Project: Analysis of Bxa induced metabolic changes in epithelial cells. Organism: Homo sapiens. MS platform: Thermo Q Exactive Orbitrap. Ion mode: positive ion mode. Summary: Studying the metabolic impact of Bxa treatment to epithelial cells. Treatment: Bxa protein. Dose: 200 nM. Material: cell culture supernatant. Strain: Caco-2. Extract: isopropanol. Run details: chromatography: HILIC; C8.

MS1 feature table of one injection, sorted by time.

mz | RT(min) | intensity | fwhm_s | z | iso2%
449.011 | 7.95 | 6.6e4 | 6 | - | -
560.041 | 7.95 | 5.6e4 | 6 | - | -
628.028 | 7.95 | 2.2e4 | 6 | - | -
516.999 | 7.95 | 2.2e4 | 7 | - | -
644.002 | 7.95 | 2.0e4 | 2 | - | -
522.064 | 7.95 | 1.9e4 | 7 | - | -
337.981 | 7.95 | 1.8e4 | 8 | - | -
482.361 | 7.96 | 6.5e4 | 3 | 1 | -
671.070 | 7.96 | 4.6e4 | 6 | 1 | -
218.139 | 7.96 | 2.2e4 | 6 | - | -
739.058 | 7.96 | 1.8e4 | 3 | - | -
247.140 | 7.97 | 1.2e5 | 3 | 1 | -
367.992 | 7.97 | 5.9e4 | 6 | - | -
343.047 | 7.97 | 4.6e4 | 9 | - | -
504.343 | 7.97 | 3.2e4 | 3 | 1 | -
633.094 | 7.97 | 2.7e4 | 6 | - | -
383.966 | 7.97 | 1.9e4 | 6 | - | -
90.091 | 7.97 | 7.9e4 | 3 | - | -
469.312 | 7.97 | 1.9e4 | 4 | - | -
120.102 | 7.98 | 1.4e5 | 4 | - | -
203.081 | 7.99 | 1.1e5 | 2 | - | -
468.309 | 7.99 | 8.6e4 | 3 | - | -
490.291 | 7.99 | 8.1e4 | 3 | 1 | -
506.265 | 7.99 | 5.8e4 | 3 | 1 | -
172.094 | 7.99 | 5.2e4 | 8 | - | -
158.092 | 7.99 | 3.4e4 | 3 | - | -
558.278 | 7.99 | 3.1e4 | 3 | 1 | -
158.964 | 7.99 | 2.9e4 | 6 | - | -
141.000 | 7.99 | 2.7e4 | 24 | - | -
258.899 | 7.99 | 2.0e4 | 4 | - | -
171.085 | 7.99 | 9.1e4 | 10 | - | -
144.982 | 7.99 | 6.8e4 | 11 | - | -
242.926 | 7.99 | 6.7e4 | 4 | - | -
194.154 | 7.99 | 3.1e4 | 22 | - | -
266.152 | 7.99 | 3.0e4 | 9 | - | -
125.986 | 7.99 | 2.8e4 | 12 | - | -
330.301 | 7.99 | 2.6e4 | 12 | - | -
250.178 | 7.99 | 2.6e4 | 11 | - | -
90.977 | 7.99 | 2.5e4 | 5 | - | -
100.076 | 7.99 | 2.0e4 | 11 | - | -
131.118 | 8.00 | 9.1e4 | 1 | - | -
176.029 | 8.00 | 4.1e4 | 4 | - | -
526.432 | 8.00 | 2.2e4 | 12 | - | -
152.118 | 8.00 | 1.8e4 | 23 | - | -
106.086 | 8.01 | 9.2e4 | 5 | - | -
189.069 | 8.01 | 5.2e4 | 7 | - | -
399.251 | 8.01 | 2.8e4 | 20 | - | -
358.037 | 8.01 | 1.9e4 | 3 | - | -
314.994 | 8.02 | 6.4e4 | 4 | - | -
289.293 | 8.02 | 5.8e4 | 11 | - | -
342.063 | 8.02 | 5.4e4 | 3 | - | -
254.136 | 8.02 | 3.3e4 | 3 | - | -
270.110 | 8.02 | 2.2e4 | 4 | - | -
410.050 | 8.02 | 1.8e4 | 3 | - | -
263.096 | 8.02 | 9.4e4 | 4 | 1 | -
199.189 | 8.02 | 3.9e4 | 36 | - | -
372.073 | 8.02 | 2.3e4 | 5 | - | -
164.930 | 8.02 | 2.1e4 | 15 | - | -
131.118 | 8.03 | 1.5e5 | 3 | 1 | -
299.020 | 8.03 | 1.0e5 | 5 | 1 | -
114.091 | 8.03 | 6.2e4 | 4 | - | -
344.021 | 8.03 | 5.1e4 | 4 | - | -
396.035 | 8.03 | 2.8e4 | 4 | - | -
247.007 | 8.03 | 2.6e4 | 4 | - | -
493.049 | 8.03 | 2.4e4 | 4 | - | -
590.063 | 8.03 | 2.0e4 | 3 | - | -
439.077 | 8.03 | 1.9e4 | 3 | - | -
271.952 | 8.03 | 5.2e4 | 5 | - | -
158.118 | 8.03 | 2.8e4 | 22 | - | -
345.979 | 8.04 | 2.3e4 | 3 | - | -
300.979 | 8.05 | 1.9e5 | 3 | 1 | 6
330.005 | 8.05 | 1.8e5 | 3 | 1 | 7
328.047 | 8.05 | 1.5e5 | 4 | 1 | -
382.019 | 8.05 | 7.7e4 | 3 | 1 | -
231.033 | 8.05 | 6.0e4 | 4 | - | -
387.027 | 8.05 | 5.9e4 | 3 | 1 | -
342.026 | 8.05 | 5.7e4 | 3 | - | -
329.031 | 8.05 | 4.6e4 | 4 | - | -
425.061 | 8.05 | 4.3e4 | 3 | - | -
151.951 | 8.05 | 4.0e4 | 4 | - | -
290.013 | 8.05 | 3.9e4 | 2 | - | -
316.953 | 8.05 | 3.7e4 | 3 | - | -
208.973 | 8.05 | 3.7e4 | 4 | - | -
397.993 | 8.05 | 3.6e4 | 3 | - | -
427.019 | 8.05 | 2.8e4 | 3 | - | -
374.032 | 8.05 | 2.7e4 | 3 | - | -
455.072 | 8.05 | 2.6e4 | 3 | - | -
565.081 | 8.05 | 2.5e4 | 2 | - | -
352.992 | 8.05 | 2.0e4 | 4 | - | -
522.075 | 8.05 | 2.0e4 | 3 | - | -
415.079 | 8.05 | 1.9e4 | 4 | - | -
371.053 | 8.05 | 1.5e5 | 3 | - | -
133.061 | 8.05 | 1.2e5 | 5 | - | -
177.025 | 8.05 | 1.2e5 | 4 | - | -
217.017 | 8.05 | 1.2e5 | 3 | - | -
411.045 | 8.05 | 1.1e5 | 3 | 1 | -
255.978 | 8.05 | 1.1e5 | 5 | 1 | -
192.999 | 8.05 | 9.2e4 | 4 | - | -
135.977 | 8.05 | 9.0e4 | 4 | - | -
358.058 | 8.05 | 7.4e4 | 3 | 1 | -
232.991 | 8.05 | 7.3e4 | 3 | - | -
134.118 | 8.05 | 6.7e4 | 3 | - | -
76.039 | 8.05 | 5.2e4 | 4 | - | -
479.033 | 8.05 | 4.8e4 | 3 | - | -
468.067 | 8.05 | 4.7e4 | 2 | - | -
274.039 | 8.05 | 4.5e4 | 2 | - | -
508.059 | 8.05 | 4.3e4 | 3 | - | -
175.119 | 8.05 | 4.1e4 | 4 | - | -
439.040 | 8.05 | 4.1e4 | 3 | - | -
358.000 | 8.05 | 4.0e4 | 3 | - | -
155.043 | 8.05 | 3.3e4 | 3 | - | -
536.054 | 8.05 | 3.2e4 | 3 | - | -
345.005 | 8.05 | 3.0e4 | 4 | - | -
605.074 | 8.05 | 2.5e4 | 2 | - | -
547.021 | 8.05 | 2.4e4 | 2 | - | -
450.006 | 8.05 | 2.3e4 | 3 | - | -
633.068 | 8.05 | 2.3e4 | 3 | - | -
426.045 | 8.05 | 2.2e4 | 3 | - | -
428.074 | 8.05 | 2.2e4 | 3 | - | -
202.069 | 8.05 | 2.1e4 | 14 | - | -
248.965 | 8.05 | 2.1e4 | 3 | - | -
313.000 | 8.05 | 1.8e4 | 5 | - | -
277.017 | 8.05 | 1.7e4 | 3 | - | -
576.047 | 8.06 | 3.3e4 | 3 | - | -
261.044 | 8.06 | 2.8e4 | 4 | - | -
495.007 | 8.06 | 1.8e4 | 3 | - | -
569.433 | 8.06 | 4.7e4 | 4 | 1 | -
180.087 | 8.07 | 4.6e4 | 13 | - | -
482.083 | 8.07 | 3.2e4 | 3 | - | -
197.173 | 8.07 | 2.9e4 | 22 | - | -
420.980 | 8.07 | 1.8e4 | 4 | - | -
195.123 | 8.07 | 1.8e4 | 13 | - | -
191.040 | 8.07 | 9.1e4 | 1 | - | -
169.058 | 8.07 | 6.6e4 | 1 | - | -
123.080 | 8.07 | 4.4e4 | 12 | - | -
550.070 | 8.07 | 2.4e4 | 3 | - | -
228.069 | 8.07 | 2.1e4 | 23 | - | -
231.116 | 8.07 | 2.1e4 | 23 | - | -
701.410 | 8.07 | 1.9e4 | 9 | - | -
385.069 | 8.08 | 1.7e5 | 2 | 1 | -
401.042 | 8.08 | 4.8e4 | 3 | - | -
304.028 | 8.08 | 3.3e4 | 3 | - | -
453.056 | 8.08 | 3.0e4 | 3 | - | -
156.042 | 8.08 | 2.0e4 | 8 | - | -
356.042 | 8.09 | 7.9e4 | 2 | - | -
288.054 | 8.09 | 6.9e4 | 2 | - | -
222.108 | 8.09 | 6.3e4 | 3 | - | -
399.084 | 8.09 | 5.9e4 | 2 | - | -
372.016 | 8.09 | 3.9e4 | 2 | - | -
442.090 | 8.09 | 3.8e4 | 2 | - | -
429.095 | 8.09 | 2.5e4 | 2 | - | -
370.058 | 8.09 | 2.5e4 | 5 | - | -
553.120 | 8.09 | 2.4e4 | 1 | - | -
203.081 | 8.09 | 1.0e5 | 9 | - | -
472.080 | 8.09 | 5.3e4 | 1 | - | -
327.015 | 8.09 | 4.0e4 | 2 | - | -
524.093 | 8.09 | 3.8e4 | 2 | - | -
140.068 | 8.09 | 1.8e4 | 8 | - | -
495.067 | 8.09 | 1.8e4 | 2 | - | -
219.098 | 8.09 | 1.8e4 | 3 | - | -
427.079 | 8.10 | 1.0e5 | 2 | 1 | -
595.130 | 8.10 | 5.2e4 | 2 | - | -
470.122 | 8.10 | 5.2e4 | 2 | - | -
443.053 | 8.10 | 4.7e4 | 2 | - | -
500.132 | 8.10 | 4.5e4 | 1 | - | -
513.127 | 8.10 | 4.4e4 | 2 | - | -
624.157 | 8.10 | 3.6e4 | 1 | - | -
345.076 | 8.10 | 3.3e4 | 3 | - | -
302.070 | 8.10 | 2.9e4 | 2 | - | -
342.989 | 8.10 | 2.0e4 | 2 | - | -
527.645 | 8.10 | 9.2e4 | 2 | 2 | -
259.028 | 8.10 | 4.0e4 | 2 | - | -
520.135 | 8.10 | 3.7e4 | 1 | - | -
445.289 | 8.10 | 2.6e4 | 4 | 2 | -
543.117 | 8.11 | 1.9e5 | 2 | 1 | -
695.194 | 8.11 | 1.8e5 | 3 | 1 | 3
375.066 | 8.11 | 1.8e5 | 2 | 1 | 8
535.130 | 8.11 | 1.7e5 | 2 | 2 | -
443.117 | 8.11 | 1.5e5 | 2 | 2 | -
611.168 | 8.11 | 1.3e5 | 3 | 2 | -
619.155 | 8.11 | 1.1e5 | 2 | 2 | -
703.181 | 8.11 | 5.8e4 | 2 | 2 | -
222.988 | 8.11 | 5.2e4 | 3 | - | -
627.143 | 8.11 | 5.0e4 | 2 | 2 | -
451.104 | 8.11 | 4.9e4 | 2 | 2 | -
391.040 | 8.11 | 3.1e4 | 3 | - | -
695.695 | 8.11 | 2.8e4 | 4 | - | -
543.618 | 8.11 | 2.3e4 | 2 | - | -
559.091 | 8.11 | 2.1e4 | 3 | - | -
187.030 | 8.11 | 1.0e5 | 1 | 1 | -
711.168 | 8.11 | 6.7e4 | 2 | 1 | -
516.152 | 8.11 | 3.5e4 | 2 | 2 | -
787.206 | 8.11 | 2.3e4 | 4 | 2 | -
711.669 | 8.11 | 1.7e4 | 1 | 2 | -
505.161 | 8.12 | 7.2e4 | 3 | 1 | -
203.114 | 8.12 | 5.1e4 | 3 | - | -
76.076 | 8.12 | 3.9e4 | 3 | - | -
353.084 | 8.12 | 1.8e4 | 7 | - | -
168.006 | 8.13 | 5.0e4 | 9 | - | -
85.028 | 8.15 | 2.2e4 | 4 | - | -
171.063 | 8.16 | 3.3e4 | 8 | - | -
102.055 | 8.16 | 1.0e5 | 5 | - | -
331.093 | 8.16 | 3.3e4 | 6 | - | -
173.454 | 8.16 | 2.6e4 | 3 | - | -
80.049 | 8.16 | 1.9e4 | 3 | - | -
146.523 | 8.16 | 1.8e4 | 4 | - | -
477.162 | 8.17 | 5.8e4 | 4 | 1 | -
219.134 | 8.17 | 4.9e4 | 3 | - | -
147.632 | 8.17 | 1.9e4 | 3 | - | -
293.146 | 8.18 | 6.7e4 | 4 | 1 | -
483.179 | 8.18 | 2.5e4 | 6 | - | -
173.452 | 8.18 | 2.2e4 | 3 | - | -
499.144 | 8.18 | 1.9e4 | 5 | - | -
129.066 | 8.18 | 4.1e4 | 4 | - | -
338.113 | 8.18 | 3.0e4 | 10 | - | -
779.219 | 8.19 | 2.8e4 | 12 | - | -
203.139 | 8.20 | 1.8e5 | 3 | 1 | -
170.055 | 8.20 | 3.3e4 | 7 | - | -
169.054 | 8.23 | 2.9e4 | 3 | - | -
457.069 | 8.23 | 2.3e4 | 11 | - | -
207.014 | 8.24 | 1.7e5 | 1 | - | -
516.152 | 8.24 | 3.7e4 | 6 | - | -
696.197 | 8.24 | 2.8e4 | 9 | - | -
503.097 | 8.24 | 2.5e4 | 13 | - | -
160.034 | 8.25 | 8.2e4 | 3 | - | -
116.068 | 8.25 | 3.2e4 | 2 | - | -
647.102 | 8.25 | 2.3e4 | 10 | 1 | -
202.069 | 8.25 | 2.1e4 | 8 | - | -
207.014 | 8.26 | 1.8e5 | 4 | - | -
535.632 | 8.26 | 3.0e4 | 7 | - | -
328.086 | 8.26 | 3.0e4 | 3 | - | -
443.117 | 8.26 | 1.3e5 | 8 | - | -
451.105 | 8.27 | 2.6e4 | 7 | - | -
528.146 | 8.28 | 7.7e4 | 8 | 1 | -
587.122 | 8.28 | 1.9e4 | 9 | - | -
467.302 | 8.28 | 2.8e4 | 4 | 2 | -
249.173 | 8.28 | 2.4e4 | 7 | - | -
186.112 | 8.28 | 2.0e4 | 3 | - | -
74.096 | 8.29 | 9.9e4 | 5 | 1 | -
248.164 | 8.29 | 6.6e4 | 7 | - | -
527.645 | 8.29 | 6.1e4 | 9 | - | -
175.119 | 8.29 | 3.0e4 | 6 | - | -
250.178 | 8.29 | 2.5e4 | 6 | 1 | -
399.251 | 8.29 | 2.1e4 | 9 | - | -
443.619 | 8.30 | 3.4e4 | 7 | 2 | -
479.051 | 8.30 | 3.2e4 | 11 | - | -
259.028 | 8.30 | 2.9e4 | 8 | - | -
310.999 | 8.30 | 2.3e4 | 9 | - | -
125.090 | 8.30 | 1.9e4 | 8 | - | -
595.130 | 8.30 | 1.8e4 | 6 | - | -
152.071 | 8.31 | 4.5e4 | 6 | - | -
240.121 | 8.31 | 3.0e4 | 3 | - | -
427.079 | 8.31 | 3.0e4 | 7 | 1 | -
495.067 | 8.31 | 1.7e4 | 6 | - | -
276.144 | 8.32 | 5.4e4 | 4 | 1 | -
207.014 | 8.32 | 8.7e4 | 2 | - | -
327.015 | 8.32 | 2.8e4 | 12 | - | -
268.052 | 8.34 | 1.8e4 | 3 | - | -
154.059 | 8.35 | 1.1e5 | 1 | - | -
170.033 | 8.36 | 1.4e5 | 2 | - | -
160.133 | 8.38 | 1.9e5 | 4 | 1 | -
490.161 | 8.40 | 2.4e4 | 6 | - | -
322.110 | 8.40 | 5.3e4 | 4 | 1 | -
133.074 | 8.40 | 4.1e4 | 3 | - | -
90.055 | 8.41 | 1.5e5 | 5 | 1 | -
416.198 | 8.41 | 1.3e5 | 2 | 1 | -
453.180 | 8.41 | 4.3e4 | 3 | 1 | -
176.041 | 8.41 | 3.2e4 | 3 | - | -
547.267 | 8.41 | 2.4e4 | 2 | - | -
438.180 | 8.41 | 2.2e4 | 3 | 1 | -
160.097 | 8.41 | 2.7e4 | 3 | - | -
307.110 | 8.41 | 2.4e4 | 3 | - | -
152.022 | 8.42 | 2.2e4 | 6 | - | -
344.092 | 8.42 | 1.9e4 | 4 | - | -
116.071 | 8.42 | 1.8e5 | 13 | - | -
203.081 | 8.43 | 1.1e5 | 9 | - | -
161.038 | 8.43 | 6.7e4 | 4 | - | -
222.113 | 8.43 | 2.2e4 | 10 | - | -
169.058 | 8.44 | 9.5e4 | 4 | - | -
273.254 | 8.44 | 2.3e4 | 4 | - | -
74.096 | 8.45 | 1.2e5 | 3 | - | -
122.081 | 8.45 | 9.9e4 | 10 | - | -
489.315 | 8.45 | 2.6e4 | 5 | 2 | -
526.432 | 8.45 | 2.6e4 | 40 | - | -
84.044 | 8.45 | 5.2e4 | 10 | - | -
482.405 | 8.45 | 2.9e4 | 41 | - | -
393.147 | 8.45 | 1.9e4 | 3 | - | -
359.007 | 8.46 | 1.9e4 | 3 | - | -
190.119 | 8.46 | 1.9e4 | 3 | - | -
123.080 | 8.46 | 7.6e4 | 6 | - | -
355.012 | 8.46 | 4.7e4 | 4 | 1 | 60
262.078 | 8.47 | 1.5e5 | 3 | 1 | -
501.166 | 8.47 | 1.2e5 | 2 | 1 | -
163.133 | 8.47 | 1.1e5 | 8 | - | -
256.069 | 8.47 | 1.0e5 | 3 | 1 | 7
201.087 | 8.47 | 5.6e4 | 2 | 1 | -
430.129 | 8.47 | 5.3e4 | 4 | 1 | -
278.052 | 8.47 | 3.6e4 | 3 | - | -
408.147 | 8.47 | 2.5e4 | 3 | 1 | -
330.065 | 8.47 | 2.1e4 | 4 | - | -
203.081 | 8.48 | 1.1e5 | 3 | - | -
148.097 | 8.48 | 5.6e4 | 7 | - | -
214.059 | 8.48 | 4.7e4 | 3 | - | -
459.156 | 8.48 | 2.0e4 | 3 | - | -
479.184 | 8.48 | 1.8e4 | 3 | - | -
132.102 | 8.48 | 1.7e5 | 2 | - | -
171.084 | 8.48 | 4.6e4 | 8 | - | -
159.076 | 8.49 | 1.8e5 | 4 | 1 | -
141.983 | 8.49 | 3.9e4 | 4 | - | -
189.123 | 8.49 | 2.9e4 | 4 | - | -
220.067 | 8.49 | 4.2e4 | 4 | - | -
144.982 | 8.50 | 7.1e4 | 8 | - | -
175.108 | 8.52 | 1.1e5 | 2 | 1 | -
161.970 | 8.52 | 6.8e4 | 4 | - | -
140.996 | 8.52 | 6.5e4 | 5 | - | -
197.090 | 8.52 | 3.3e4 | 4 | - | -
140.068 | 8.52 | 3.3e4 | 11 | - | -
570.458 | 8.52 | 1.9e4 | 41 | - | -
146.081 | 8.52 | 6.4e4 | 8 | - | -
194.154 | 8.52 | 3.6e4 | 41 | - | -
203.081 | 8.53 | 1.1e5 | 3 | - | -
438.379 | 8.53 | 2.6e4 | 42 | 1 | -
175.108 | 8.54 | 1.3e5 | 2 | - | -
144.982 | 8.54 | 7.3e4 | 32 | - | -
100.112 | 8.54 | 2.3e4 | 41 | - | -
262.129 | 8.54 | 1.9e4 | 4 | - | -
122.081 | 8.55 | 8.7e4 | 31 | 1 | -
163.123 | 8.55 | 4.1e4 | 3 | 1 | -
316.321 | 8.55 | 1.4e5 | 40 | - | -
146.980 | 8.55 | 3.5e4 | 41 | - | -
399.251 | 8.55 | 3.1e4 | 40 | - | -
270.984 | 8.55 | 1.9e4 | 13 | - | -
226.952 | 8.56 | 3.8e4 | 14 | - | -
171.186 | 8.56 | 2.5e4 | 40 | - | -
347.150 | 8.56 | 1.8e4 | 4 | - | -
74.096 | 8.57 | 1.3e5 | 11 | - | -
298.101 | 8.57 | 4.4e4 | 4 | - | -
216.063 | 8.57 | 4.4e4 | 3 | - | -
320.083 | 8.57 | 1.8e4 | 4 | - | -
228.098 | 8.59 | 4.4e4 | 3 | - | -
132.102 | 8.60 | 1.8e5 | 11 | - | -
118.065 | 8.60 | 3.7e4 | 39 | - | -
158.027 | 8.60 | 1.0e5 | 14 | - | -
242.077 | 8.60 | 3.4e4 | 6 | 1 | -
317.325 | 8.60 | 2.7e4 | 39 | - | -
114.091 | 8.60 | 1.9e4 | 40 | - | -
371.000 | 8.61 | 5.2e4 | 4 | 1 | 36
163.965 | 8.61 | 4.2e4 | 14 | - | -
330.300 | 8.61 | 3.0e4 | 40 | - | -
203.081 | 8.61 | 1.2e5 | 4 | - | -
102.128 | 8.61 | 5.0e4 | 40 | - | -
146.117 | 8.61 | 4.3e4 | 2 | - | -
250.178 | 8.61 | 3.9e4 | 18 | - | -
238.907 | 8.61 | 2.5e4 | 13 | - | -
152.118 | 8.61 | 1.9e4 | 40 | - | -
143.959 | 8.63 | 1.6e5 | 13 | - | -
145.954 | 8.63 | 5.8e4 | 14 | - | -
434.189 | 8.63 | 4.7e4 | 5 | 1 | -
142.991 | 8.63 | 4.4e4 | 13 | - | -
116.972 | 8.63 | 3.3e4 | 14 | - | -
140.996 | 8.63 | 1.1e5 | 11 | - | -
161.970 | 8.63 | 1.0e5 | 6 | - | -
511.328 | 8.63 | 2.6e4 | 5 | 1 | -
123.080 | 8.64 | 8.9e4 | 21 | - | -
262.180 | 8.64 | 3.7e4 | 41 | - | -
347.156 | 8.64 | 1.1e5 | 5 | 1 | -
369.138 | 8.64 | 1.9e4 | 4 | - | -
104.071 | 8.65 | 1.3e5 | 4 | 1 | -
188.979 | 8.65 | 1.9e4 | 14 | - | -
129.066 | 8.66 | 9.3e4 | 1 | - | -
228.196 | 8.66 | 3.9e4 | 22 | - | -
144.102 | 8.67 | 7.2e4 | 4 | 1 | -
226.105 | 8.67 | 3.0e4 | 4 | - | -
205.120 | 8.67 | 2.0e4 | 4 | - | -
247.167 | 8.68 | 1.4e5 | 17 | - | -
203.081 | 8.68 | 1.1e5 | 1 | - | -
306.895 | 8.68 | 3.1e4 | 13 | - | -
168.099 | 8.68 | 2.5e4 | 3 | - | -
156.102 | 8.69 | 4.8e4 | 1 | - | -
130.050 | 8.70 | 1.4e5 | 6 | - | -
74.096 | 8.70 | 1.1e5 | 21 | - | -
83.060 | 8.70 | 2.3e4 | 3 | - | -
203.081 | 8.71 | 1.1e5 | 2 | - | -
296.046 | 8.71 | 5.0e4 | 18 | - | -
153.033 | 8.72 | 6.2e4 | 1 | - | -
262.165 | 8.72 | 3.2e4 | 3 | - | -
272.945 | 8.72 | 2.1e4 | 2 | - | -
152.071 | 8.72 | 3.7e4 | 20 | - | -
237.033 | 8.72 | 2.0e4 | 4 | - | -
299.126 | 8.73 | 2.0e4 | 3 | 2 | -
123.040 | 8.74 | 1.3e5 | 2 | - | -
257.939 | 8.75 | 7.9e4 | 7 | 1 | 32
132.102 | 8.75 | 1.5e5 | 4 | - | -
169.046 | 8.76 | 7.0e4 | 8 | 1 | -
215.051 | 8.76 | 4.4e4 | 9 | 1 | -
366.928 | 8.76 | 2.3e4 | 7 | 1 | -
200.973 | 8.76 | 2.0e4 | 6 | - | -
210.072 | 8.76 | 2.0e4 | 9 | - | -
123.040 | 8.76 | 1.7e5 | 5 | 1 | -
224.990 | 8.76 | 1.4e5 | 5 | - | -
